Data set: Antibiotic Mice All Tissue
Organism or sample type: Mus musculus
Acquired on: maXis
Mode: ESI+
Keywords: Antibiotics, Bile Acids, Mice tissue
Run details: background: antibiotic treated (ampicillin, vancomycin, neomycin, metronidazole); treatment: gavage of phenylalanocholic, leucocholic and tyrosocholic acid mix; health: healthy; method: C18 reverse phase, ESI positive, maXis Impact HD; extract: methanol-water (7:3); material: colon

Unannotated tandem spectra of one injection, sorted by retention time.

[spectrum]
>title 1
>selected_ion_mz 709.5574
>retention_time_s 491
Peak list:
184.073 / 4.6
351.231 / 3.9
353.267 / 100.0
354.270 / 22.2
355.271 / 4.6
379.281 / 71.7
380.285 / 15.3
381.288 / 5.3

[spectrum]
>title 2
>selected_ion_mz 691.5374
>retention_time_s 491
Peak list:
184.074 / 9.6
184.851 / 4.1
267.074 / 3.8
339.078 / 3.9
353.258 / 3.7
361.276 / 16.7
363.284 / 100.0
364.295 / 17.1
453.295 / 3.8
691.534 / 26.1

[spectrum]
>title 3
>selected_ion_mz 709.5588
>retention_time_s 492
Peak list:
353.267 / 100.0
354.270 / 19.5
355.274 / 5.1
379.282 / 71.0
380.284 / 18.3
381.292 / 2.3

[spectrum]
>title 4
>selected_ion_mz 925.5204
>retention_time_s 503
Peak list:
99.082 / 4.8
125.099 / 4.4
229.048 / 4.6
296.258 / 4.9
314.079 / 4.6
337.274 / 100.0
338.276 / 16.6
339.285 / 12.8
340.285 / 6.4
395.252 / 4.3
475.277 / 7.4
594.390 / 4.8

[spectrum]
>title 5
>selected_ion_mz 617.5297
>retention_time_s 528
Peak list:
121.099 / 33.5
143.084 / 34.0
204.982 / 35.1
300.211 / 36.2
413.974 / 42.0
415.979 / 40.4
475.983 / 30.3
477.977 / 46.3
478.003 / 56.9
540.006 / 61.2
558.016 / 100.0

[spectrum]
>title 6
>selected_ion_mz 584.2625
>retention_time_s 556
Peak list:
163.114 / 2.7
196.078 / 3.0
197.088 / 3.6
211.082 / 3.2
227.120 / 4.1
231.109 / 2.7
253.100 / 3.5
269.101 / 3.7
271.085 / 2.6
271.135 / 4.2
272.155 / 2.6
281.105 / 3.5
281.887 / 2.9
284.120 / 2.9
286.131 / 16.9
287.132 / 7.9
299.141 / 100.0
300.139 / 27.6
301.145 / 3.6
467.245 / 2.7
558.003 / 4.8

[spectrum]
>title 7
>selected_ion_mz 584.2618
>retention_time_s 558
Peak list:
213.099 / 4.5
227.116 / 9.0
258.139 / 2.6
269.106 / 7.4
271.086 / 2.7
271.107 / 4.9
283.114 / 2.3
285.126 / 4.4
286.074 / 3.5
286.130 / 37.8
287.131 / 5.6
297.125 / 3.2
299.139 / 100.0
300.142 / 25.0
511.231 / 2.0
525.250 / 3.5
569.241 / 2.5
584.267 / 4.5

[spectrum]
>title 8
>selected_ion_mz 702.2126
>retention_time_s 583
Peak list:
167.056 / 16.3
223.063 / 55.2
224.064 / 23.2
225.047 / 18.8
226.044 / 7.3
266.999 / 6.2
281.053 / 14.1
285.008 / 30.3
286.004 / 7.9
297.086 / 15.1
298.074 / 7.4
299.063 / 47.1
300.061 / 14.7
301.054 / 11.9
341.014 / 7.3
355.068 / 100.0
356.071 / 28.4
357.075 / 22.0
358.075 / 7.8
359.028 / 60.7
360.035 / 13.9
361.029 / 7.7
371.100 / 20.8
372.104 / 8.7
373.092 / 12.4
429.086 / 17.7
430.084 / 8.4
445.106 / 9.2

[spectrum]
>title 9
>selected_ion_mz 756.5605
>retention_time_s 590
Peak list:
180.050 / 2.6
184.072 / 35.9
191.179 / 2.8
197.082 / 2.6
327.255 / 2.4
429.158 / 2.4
756.565 / 100.0

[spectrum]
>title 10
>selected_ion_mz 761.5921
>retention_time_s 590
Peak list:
184.074 / 100.0
185.070 / 13.0
185.095 / 5.8
272.185 / 4.3
757.560 / 9.0
758.572 / 12.2

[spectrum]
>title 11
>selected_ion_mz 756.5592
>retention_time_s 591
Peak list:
146.986 / 2.4
184.072 / 20.4
185.133 / 2.6
275.991 / 2.3
311.917 / 2.2
369.345 / 2.1
756.560 / 100.0

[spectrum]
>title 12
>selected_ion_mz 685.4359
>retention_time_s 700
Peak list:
98.912 / 3.3
135.003 / 4.4
150.929 / 3.2
198.867 / 4.9
213.011 / 3.2
230.042 / 3.1
256.819 / 4.2
284.978 / 2.9
302.804 / 3.0
685.429 / 100.0
